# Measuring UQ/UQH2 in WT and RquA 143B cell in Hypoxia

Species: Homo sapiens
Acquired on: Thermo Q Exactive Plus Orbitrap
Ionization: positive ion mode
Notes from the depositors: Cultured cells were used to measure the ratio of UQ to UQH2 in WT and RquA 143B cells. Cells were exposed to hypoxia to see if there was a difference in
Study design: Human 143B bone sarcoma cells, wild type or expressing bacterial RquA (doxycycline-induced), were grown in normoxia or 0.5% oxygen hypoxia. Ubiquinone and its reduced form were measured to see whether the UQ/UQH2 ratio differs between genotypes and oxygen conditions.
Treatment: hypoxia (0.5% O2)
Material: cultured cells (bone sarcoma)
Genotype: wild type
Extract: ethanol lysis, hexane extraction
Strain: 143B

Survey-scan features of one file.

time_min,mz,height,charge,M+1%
0.76,651.865,3.6e4,-,-
0.76,960.513,1.4e5,1,46
0.76,764.829,7.5e4,1,30
0.76,973.513,6.0e4,1,66
0.76,903.651,4.7e4,-,-
0.76,952.540,4.4e4,1,70
0.76,881.501,4.3e4,-,-
0.76,746.877,4.1e4,-,-
0.76,935.541,3.9e4,-,-
0.76,958.529,3.9e4,-,-
0.76,884.560,7.4e4,-,-
0.76,843.605,5.0e4,-,-
0.76,881.525,4.6e4,1,85
0.77,944.550,1.5e5,1,62
0.77,976.499,4.2e4,-,-
0.77,885.548,1.1e5,-,-
0.77,796.076,1.1e5,-,-
0.77,784.068,1.1e5,-,-
0.77,790.087,6.3e4,-,-
0.77,912.537,5.4e4,-,-
0.77,854.578,4.9e4,-,-
0.77,769.059,4.7e4,-,-
0.77,734.224,4.0e4,-,-
0.77,968.546,3.8e4,-,-
0.77,898.539,3.8e4,-,-
0.77,858.603,1.3e5,-,-
0.77,853.564,1.3e5,1,40
0.77,810.100,8.8e4,1,49
0.77,803.531,7.6e4,-,-
0.77,862.502,6.6e4,-,-
0.77,809.086,5.7e4,-,-
0.77,777.083,5.5e4,-,-
0.77,996.475,4.7e4,-,-
0.77,980.512,4.2e4,-,-
0.77,666.240,3.9e4,-,-
0.77,749.058,3.8e4,-,-
0.77,970.519,3.7e4,-,-
0.77,863.538,7.4e4,-,-
0.77,763.059,7.3e4,-,-
0.77,894.528,5.5e4,-,-
